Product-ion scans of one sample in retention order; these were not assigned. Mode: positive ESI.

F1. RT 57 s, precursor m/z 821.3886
407.1820 775
423.1575 50
437.1937 999
453.1684 279
821.3843 618

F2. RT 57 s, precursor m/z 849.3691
435.1578 999
437.1942 132
453.1685 317
849.3732 331

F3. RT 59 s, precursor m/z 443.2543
59.0629 266
119.0850 31
147.1179 17
360.9572 19
371.3313 13
389.3432 143
398.2081 18
407.3542 59
425.3583 43
443.2568 999

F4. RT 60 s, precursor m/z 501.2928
59.0623 62
69.0463 6
97.0780 6
102.1291 16
103.0888 6
119.0849 27
133.0635 11
135.0864 7
165.0804 7
280.2339 10
297.1322 9
297.2288 7
301.1460 6
360.2618 32
415.2139 48
419.1894 63
430.3389 10
448.3492 8
448.3622 13
457.2392 13
466.3610 40
483.3768 20
484.2487 11
484.3091 9
484.3667 31
484.4012 5
501.2974 999

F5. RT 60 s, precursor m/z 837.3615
423.1589 521
438.1895 50
453.1684 999
837.3693 297

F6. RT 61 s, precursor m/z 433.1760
119.0856 320
120.0882 169
135.0801 132
136.0843 67
281.1395 56
282.1449 99
416.2168 999
433.1763 45

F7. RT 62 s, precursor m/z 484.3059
88.1127 321
133.0875 42
327.1989 113
371.3319 51
385.3478 43
389.3401 118
395.3336 47
403.3568 553
413.3401 427
431.3514 868
449.3622 641
467.3686 951
484.3051 999

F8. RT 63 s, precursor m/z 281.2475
123.0344 41
133.0658 54
135.0813 46
149.0228 510
150.0264 839
151.0279 999
205.0799 48
206.0878 95
207.0920 142
245.2255 83
263.2368 81
281.2467 239

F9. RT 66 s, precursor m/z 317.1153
246.2285 72
254.2513 24
256.9633 60
264.2418 81
281.2506 51
282.2513 606
300.2619 320
317.1160 999

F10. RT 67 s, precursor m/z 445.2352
59.0618 180
202.9617 7
220.9726 15
265.1496 42
274.2800 45
301.1418 9
341.0207 24
363.2105 39
364.3412 15
384.9165 10
396.2016 10
404.2190 16
410.3329 26
410.3484 31
427.2607 40
427.2942 16
428.2182 104
428.3641 21
445.2338 999

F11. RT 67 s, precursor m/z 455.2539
59.0629 383
397.2022 22
437.3601 22
455.2565 999

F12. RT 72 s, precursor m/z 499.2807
59.0627 129
85.0774 13
89.0649 7
102.1262 17
103.0865 38
103.1305 7
119.0844 16
283.1757 9
309.2188 7
329.2517 12
366.0163 8
366.0358 8
373.9711 10
386.0126 17
393.2683 8
397.2049 42
398.2061 15
400.2585 8
428.3217 27
437.2755 14
439.1797 10
439.2788 22
440.2716 16
446.3540 14
446.3744 18
463.2764 10
463.3703 24
464.3356 8
464.3593 22
481.2999 9
481.3492 13
481.3715 29
482.3300 21
482.3740 73
497.7030 7
499.2819 999

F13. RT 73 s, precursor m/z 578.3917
184.0726 181
502.3303 53
520.3409 999
578.3952 199

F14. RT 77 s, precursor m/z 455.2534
59.0622 289
89.0609 22
104.1069 13
119.0852 91
133.0619 18
133.0746 19
223.1705 18
283.1782 52
284.1828 26
317.2824 21
373.3389 19
377.3387 19
377.3612 23
391.3605 24
395.3619 93
397.1976 19
401.3382 38
401.3580 52
419.2986 20
419.3520 71
420.3235 66
437.3589 94
438.3177 33
438.3474 38
455.2520 999

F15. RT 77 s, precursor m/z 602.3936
184.0727 100
526.3307 49
544.3410 999
602.3942 147

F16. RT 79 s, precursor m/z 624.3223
461.2027 270
483.2493 388
542.3227 999
564.3105 119
566.3258 67
624.3197 958

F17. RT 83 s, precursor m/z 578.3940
184.0732 110
502.3300 78
520.3405 999
578.3944 147

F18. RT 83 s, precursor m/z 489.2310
59.0620 221
119.0840 37
120.0896 30
135.0818 14
147.0684 9
218.1323 9
415.2155 15
416.2179 82
418.3646 32
436.3221 13
436.3925 16
436.4178 9
448.2557 10
471.3418 21
472.2775 148
472.3489 13
472.4065 26
489.2280 999

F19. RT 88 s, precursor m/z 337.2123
59.0633 999
279.0935 49
337.2132 571

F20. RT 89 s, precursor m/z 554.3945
184.0736 264
478.3312 52
496.3419 999
554.3961 168

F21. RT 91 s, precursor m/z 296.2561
149.0236 999
205.0864 173
279.1603 188
296.2596 47

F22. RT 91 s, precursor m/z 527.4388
59.0622 158
104.1063 119
105.1089 15
125.0005 27
184.0703 111
203.0058 28
219.1743 61
313.2704 17
314.2804 17
385.1493 38
386.2858 66
387.2910 86
392.7314 19
426.1470 40
455.1944 93
459.2408 47
459.2693 67
460.2448 83
468.2798 42
474.3512 63
477.2375 21
478.3419 21
492.3764 43
496.3472 75
497.7775 32
502.3345 43
509.2839 44
510.3164 147
510.3367 65
510.3875 55
518.3019 44
518.3243 211
519.3127 42
519.3344 121
520.3336 116
527.4402 999

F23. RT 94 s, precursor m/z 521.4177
104.1062 167
105.1089 53
125.0002 45
184.0724 811
185.0766 220
338.2803 52
379.2901 40
391.3617 87
405.3738 66
461.2627 121
462.2583 401
467.3927 123
485.4040 147
503.3385 361
503.4153 345
504.2472 50
519.6916 93
521.4173 999

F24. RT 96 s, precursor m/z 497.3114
86.0980 69
104.1077 301
105.1108 136
124.9999 111
166.0627 44
184.0732 939
185.0761 548
258.1107 56
313.2740 48
314.2784 149
420.2612 66
479.3338 999
495.7625 92

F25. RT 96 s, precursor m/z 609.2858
104.1079 81
121.1020 9
184.0774 56
233.9540 12
279.2283 14
295.2208 10
297.0113 32
351.2693 15
401.3389 16
416.1789 12
446.1732 34
450.3478 13
478.3315 90
490.1797 13
490.2001 9
493.2374 196
496.3356 66
504.3487 14
518.3129 9
519.3278 56
522.3513 132
522.3728 27
522.3838 23
526.7982 19
549.2675 217
549.3536 29
550.2347 10
556.4474 54
556.4694 24
574.4440 101
574.4766 14
591.2740 20
591.2998 15
591.4827 15
592.4678 130
609.2833 999

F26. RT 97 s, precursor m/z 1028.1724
104.1073 12
459.2547 11
460.2595 11
478.3401 19
496.3445 257
497.3502 30
518.3210 208
519.3318 64
520.3167 16
522.3340 10
534.3015 43
535.2941 12
544.3563 15
546.3539 21
547.3650 11
568.3370 24
991.6686 121
991.7143 34
992.6710 109
992.7118 48
993.6670 26
993.7179 13
1013.6637 134
1014.6620 215
1015.6696 43
1016.6876 19
1028.1660 999

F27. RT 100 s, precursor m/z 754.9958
184.0724 53
459.2487 169
478.3281 53
496.3388 778
497.3419 62
518.3224 999
519.3253 85
754.9918 215

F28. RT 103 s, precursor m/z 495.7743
86.0975 73
104.1074 319
124.9998 113
166.0627 48
184.0730 999
258.1105 68
313.2749 158
419.2554 70
478.3307 901

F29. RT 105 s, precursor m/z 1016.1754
104.1066 76
460.2497 26
496.3349 156
502.3455 38
518.3291 289
519.3273 105
520.3136 51
520.3368 43
521.3280 43
522.3632 113
523.3442 63
532.3369 28
534.2890 30
544.3375 577
545.3237 44
545.3502 83
546.3421 24
546.3625 38
568.3231 32
594.3655 39
602.3137 50
792.5311 28
991.6678 112
991.7204 41
992.6556 68
992.6901 32
1013.6376 85
1014.6514 33
1016.1630 999

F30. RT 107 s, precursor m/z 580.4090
184.0736 102
504.3456 72
522.3573 999
580.4109 152

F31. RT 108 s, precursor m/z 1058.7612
485.2604 24
518.3223 575
520.3316 29
522.3538 87
544.3364 483
545.3411 51
546.3478 49
1050.7299 23
1058.7567 999

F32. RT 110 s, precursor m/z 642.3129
104.1068 32
203.0075 23
437.3292 66
459.3016 121
459.3232 78
479.1995 59
485.2599 80
485.2891 35
501.2494 78
522.3601 26
539.1948 57
539.2112 123
544.3410 389
560.3097 525
582.2864 91
583.2853 30
583.3147 97
584.2869 27
589.4327 28
601.1470 87
601.1754 53
624.4755 23
642.3137 999

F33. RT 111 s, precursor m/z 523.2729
86.0970 43
104.1074 255
105.1106 71
124.9998 59
184.0732 999
185.0764 343
340.2928 77
505.3497 728
521.6956 58

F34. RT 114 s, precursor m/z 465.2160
119.0842 87
131.0835 54
135.0846 41
187.1451 44
197.0733 118
206.1615 61
220.1253 350
222.1412 51
223.1480 60
223.1675 135
224.1698 117
225.0673 66
235.1472 999
237.1690 200
259.0161 77
281.1105 127
299.1236 48
313.1367 88
331.1482 566
402.3484 53
405.1747 44
412.3220 42
412.3424 62
429.3413 112
430.3470 115
448.3520 293
465.2225 574

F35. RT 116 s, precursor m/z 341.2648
152.0633 5
165.0636 9
247.0544 14
301.1426 26
323.1755 14
341.2655 999

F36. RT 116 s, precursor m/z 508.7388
104.1087 195
121.0974 58
145.1086 64
184.0843 54
339.3000 49
367.2878 999
368.2858 127
435.1818 358
435.2357 248
467.3089 57
473.3342 86
473.3634 57
473.3910 144
490.3141 88
491.2709 88
491.2983 230
491.3632 146
491.3901 171
492.2991 205
506.6779 89

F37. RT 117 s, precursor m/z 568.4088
184.0732 102
492.3455 61
510.3571 999
568.4097 164

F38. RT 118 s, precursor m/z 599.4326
59.0620 74
319.1941 999
470.2304 47
512.3627 55
599.4399 966

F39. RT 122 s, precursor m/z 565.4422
119.0844 32
133.0670 19
134.0675 19
249.1869 17
301.1367 19
339.2339 11
339.2553 20
340.2519 70
341.2525 74
377.0907 14
399.3258 41
401.1994 17
413.2020 17
414.2006 19
433.1497 30
448.3530 18
483.2094 16
494.4117 11
505.2029 11
505.2516 31
505.3353 38
507.3658 267
509.2334 11
512.4266 14
529.4326 39
530.2632 25
530.4033 30
530.4260 106
532.3411 15
547.4368 119
548.2811 170
548.3571 17
548.4441 110
563.6540 12
565.4362 999

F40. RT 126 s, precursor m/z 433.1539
119.0867 13
147.0206 17
147.1155 29
215.1444 25
223.0516 53
244.9964 39
271.2061 36
279.1165 52
321.0307 122
335.1780 66
377.0931 262
416.2152 45
433.1563 999

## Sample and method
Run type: pooled QC
Title: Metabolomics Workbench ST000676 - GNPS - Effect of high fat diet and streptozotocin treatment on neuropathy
